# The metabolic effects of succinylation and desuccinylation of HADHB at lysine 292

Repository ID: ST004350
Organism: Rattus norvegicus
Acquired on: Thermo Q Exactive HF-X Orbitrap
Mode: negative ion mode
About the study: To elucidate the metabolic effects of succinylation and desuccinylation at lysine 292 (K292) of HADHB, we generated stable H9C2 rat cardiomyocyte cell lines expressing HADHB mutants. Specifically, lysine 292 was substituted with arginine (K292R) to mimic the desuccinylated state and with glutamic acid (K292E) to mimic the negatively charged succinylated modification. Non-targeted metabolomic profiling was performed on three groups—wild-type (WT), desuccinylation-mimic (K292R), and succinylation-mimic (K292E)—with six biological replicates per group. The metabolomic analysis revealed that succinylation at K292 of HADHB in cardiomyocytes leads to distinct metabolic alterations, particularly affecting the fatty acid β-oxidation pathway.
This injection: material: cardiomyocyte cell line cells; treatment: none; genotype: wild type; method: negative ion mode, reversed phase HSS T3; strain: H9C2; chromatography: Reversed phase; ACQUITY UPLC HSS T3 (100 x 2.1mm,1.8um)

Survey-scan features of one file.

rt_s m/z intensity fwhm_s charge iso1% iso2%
259 301.0592 1.9e6 5 1 21 -
259 91.0542 1.3e6 5 - - -
259 280.0111 8.1e5 4 - - -
259 149.0235 7.5e5 14 - - -
259 233.0846 6.3e5 5 - - -
259 78.9607 5.8e5 15 - - -
259 158.1257 5.6e5 13 - - -
260 269.2488 1.1e6 102 - - -
260 208.9300 9.9e5 15 - - -
260 217.0475 7.1e5 7 - - -
260 242.1759 5.4e5 11 - - -
260 215.1981 4.9e5 11 - - -
261 253.1052 1.6e6 8 - - -
261 219.0660 1.4e6 9 - - -
261 213.0549 6.7e5 7 - - -
261 229.1078 5.8e5 7 - - -
261 94.9797 5.4e5 16 - - -
261 253.0918 5.4e5 13 - - -
261 175.0760 5.3e5 7 - - -
262 218.9646 6.0e5 12 - - -
262 194.9875 5.5e5 8 - - -
262 88.9869 5.4e5 8 - - -
262 816.8249 4.7e5 4 - - -
262 207.0221 1.2e6 4 - - -
262 156.0659 7.4e5 16 - - -
262 240.0801 7.3e5 15 - - -
262 236.9309 5.6e5 14 - - -
263 522.1578 5.2e6 6 1 31 18
263 214.1447 4.9e6 4 1 10 -
263 159.1015 4.2e6 11 1 10 -
263 225.1123 9.6e5 16 - - -
263 378.1069 8.0e5 8 - - -
263 266.0894 7.2e5 16 - - -
263 229.0613 6.5e5 6 - - -
263 83.0240 5.6e5 3 - - -
263 338.0478 5.1e5 8 - - -
263 98.9549 5.0e5 10 - - -
264 474.1468 1.4e6 4 - - -
264 132.9906 9.0e5 13 - - -
264 233.0426 8.1e5 7 - - -
264 908.9023 6.5e5 3 - - -
264 289.0093 5.9e5 8 - - -
265 165.0908 1.6e6 5 - - -
265 216.1059 1.6e6 5 - - -
265 446.1947 1.5e6 12 - - -
265 98.0237 8.2e5 18 - - -
265 198.9747 7.9e5 14 - - -
265 182.9795 7.2e5 5 - - -
265 274.8869 7.0e5 16 - - -
265 110.0234 6.9e5 16 - - -
265 476.1451 6.4e5 3 - - -
265 180.0580 5.8e5 11 - - -
265 427.0240 5.8e5 12 - - -
265 213.1855 5.4e5 13 - - -
265 155.0335 5.2e5 8 - - -
265 116.0421 5.0e5 14 - - -
265 149.0596 1.6e6 8 - - -
265 171.0268 1.6e6 66 - - -
265 251.1109 1.3e6 4 - - -
265 243.1234 8.4e5 14 - - -
265 265.1068 8.2e5 9 - - -
265 213.1491 6.0e5 12 - - -
265 140.0345 5.2e5 4 - - -
265 300.9711 4.7e5 5 - - -
266 177.0549 5.8e6 8 1 13 -
266 166.0135 5.7e6 7 1 8 -
266 427.1662 1.3e6 5 - - -
266 387.1488 1.3e6 5 - - -
266 179.0341 1.3e6 8 - - -
266 305.0224 1.1e6 18 - - -
266 139.1117 9.7e5 8 - - -
266 308.9571 8.1e5 14 - - -
266 180.0658 6.9e5 16 - - -
266 295.1177 6.9e5 8 - - -
266 449.1480 6.8e5 4 - - -
266 193.0496 6.6e5 13 - - -
266 245.1388 6.5e5 8 - - -
266 144.9907 6.0e5 4 - - -
266 176.0916 5.3e5 13 - - -
266 237.0776 4.9e5 5 - - -
266 247.1910 4.8e5 4 - - -
267 587.2861 6.3e6 5 1 28 -
267 113.0594 5.9e6 5 - - -
267 625.2604 2.0e6 4 - - -
267 195.0636 1.9e6 6 - - -
267 624.2634 1.5e6 4 - - -
267 133.0647 1.5e6 8 - - -
267 303.0886 1.1e6 13 - - -
267 196.0249 9.9e5 8 - - -
267 195.1016 9.3e5 13 - - -
267 108.9009 6.3e5 5 - - -
267 299.0062 5.3e5 8 - - -
268 127.0502 9.0e5 9 - - -
268 159.0292 8.9e5 16 - - -
268 185.1539 7.9e5 18 - - -
268 131.0897 7.7e5 19 - - -
268 264.1274 7.4e5 4 - - -
268 127.0135 7.3e5 13 - - -
268 411.1936 7.0e5 5 - - -
268 178.9633 5.4e5 6 - - -
268 299.0261 2.6e6 5 - - -
268 327.1382 2.3e6 8 - - -
268 602.2011 9.5e5 5 - - -
268 112.0391 6.4e5 16 - - -
268 249.1130 5.8e5 3 - - -
268 138.0550 5.0e5 6 - - -
268 253.1434 4.8e5 11 - - -
269 517.6787 1.6e6 6 2 65 -
269 353.0125 1.2e6 5 - - -
269 125.0593 8.9e5 7 - - -
269 111.0075 7.2e5 16 - - -
269 300.0243 5.6e5 5 - - -
270 146.0363 1.3e6 3 - - -
270 161.0594 1.2e6 4 - - -
270 227.1276 9.7e5 7 - - -
271 243.0099 5.2e6 22 - - -
271 208.0065 2.6e6 4 - - -
271 223.0184 1.9e6 9 - - -
271 211.0966 1.7e6 9 - - -
271 181.0858 9.9e5 11 - - -
271 197.1177 9.2e5 16 - - -
271 158.9379 8.9e5 8 - - -
271 149.0456 8.8e5 16 - - -
271 165.0305 6.4e5 4 - - -
271 84.0081 5.8e5 16 - - -
271 98.0649 5.1e5 5 - - -
271 178.9721 5.4e6 64 - - -
271 524.2069 1.7e6 4 - - -
271 144.0655 1.0e6 18 - - -
272 241.2163 2.0e6 254 - - -
272 275.0957 1.6e6 4 - - -
272 554.1298 1.4e6 4 - - -
273 251.0917 1.9e6 7 - - -
273 299.0522 1.6e6 3 - - -
273 350.1078 1.4e6 31 - - -
273 75.0077 1.0e6 6 - - -
273 147.0285 9.1e5 10 - - -
274 207.9597 4.3e6 6 - - -
274 322.9928 3.9e6 4 - - -
274 269.9603 2.1e6 8 - - -
274 260.9756 1.3e6 10 - - -
274 127.0388 1.2e6 50 - - -
274 484.7321 1.1e6 4 - - -
274 172.1417 1.0e6 19 - - -
274 149.5204 3.2e6 4 - - -
274 150.4837 2.8e6 4 - - -
274 209.9568 2.2e6 5 - - -
274 185.9777 1.3e6 5 - - -
274 176.9351 1.2e6 18 - - -
274 244.9843 1.1e6 25 - - -
275 225.0246 4.8e6 4 - - -
275 225.0074 4.4e6 5 - - -
275 294.1471 2.8e6 3 - - -
275 301.0597 2.2e6 3 - - -
275 108.0205 1.2e6 5 - - -
276 287.1061 1.8e6 4 - - -
276 179.0343 8.2e5 16 - - -
276 226.0069 8.1e5 4 - - -
277 345.1498 2.6e6 6 - - -
277 149.0084 6.9e5 5 - - -
277 299.0251 4.5e6 4 1 28 20
277 327.1388 1.1e6 6 - - -
277 158.0891 7.2e5 39 - - -
278 554.2144 2.1e6 4 - - -
278 98.9729 9.2e5 43 - - -
279 238.1807 1.2e6 4 - - -
279 189.1126 1.2e6 10 - - -
279 179.0700 1.1e6 6 - - -
279 241.1058 6.4e5 3 - - -
280 155.0701 3.3e6 7 - - -
280 269.1392 1.4e6 9 - - -
280 225.1485 1.3e6 7 - - -
280 223.0956 1.3e6 7 - - -
280 338.1408 1.1e6 3 - - -
280 153.0546 9.2e5 7 - - -
280 95.0240 6.3e5 75 - - -
280 232.9746 2.4e6 96 - - -
280 168.1022 1.7e6 5 - - -
280 259.1184 7.4e5 5 - - -
280 398.1269 7.0e5 3 - - -
280 229.0612 5.9e5 7 - - -
280 245.1386 5.0e5 10 - - -
281 177.0549 4.7e6 5 - - -
281 338.1195 1.2e6 4 - - -
281 208.9835 1.1e6 7 - - -
281 384.1454 9.4e5 4 - - -
281 360.1022 9.1e5 3 - - -
281 97.0285 6.3e5 9 - - -
281 108.0443 5.8e5 49 - - -
281 212.8864 5.7e5 7 - - -
281 313.0761 4.7e5 7 - - -
282 431.0686 4.2e6 6 1 17 -
282 219.1056 3.1e6 4 - - -
282 340.1216 1.9e6 13 - - -
282 169.0498 8.4e5 8 - - -
282 93.0336 7.0e5 10 - - -
282 209.0662 5.8e5 4 - - -
282 189.0180 5.7e5 3 - - -
283 415.0929 5.6e6 6 1 23 -
283 391.0507 4.2e6 6 1 20 45
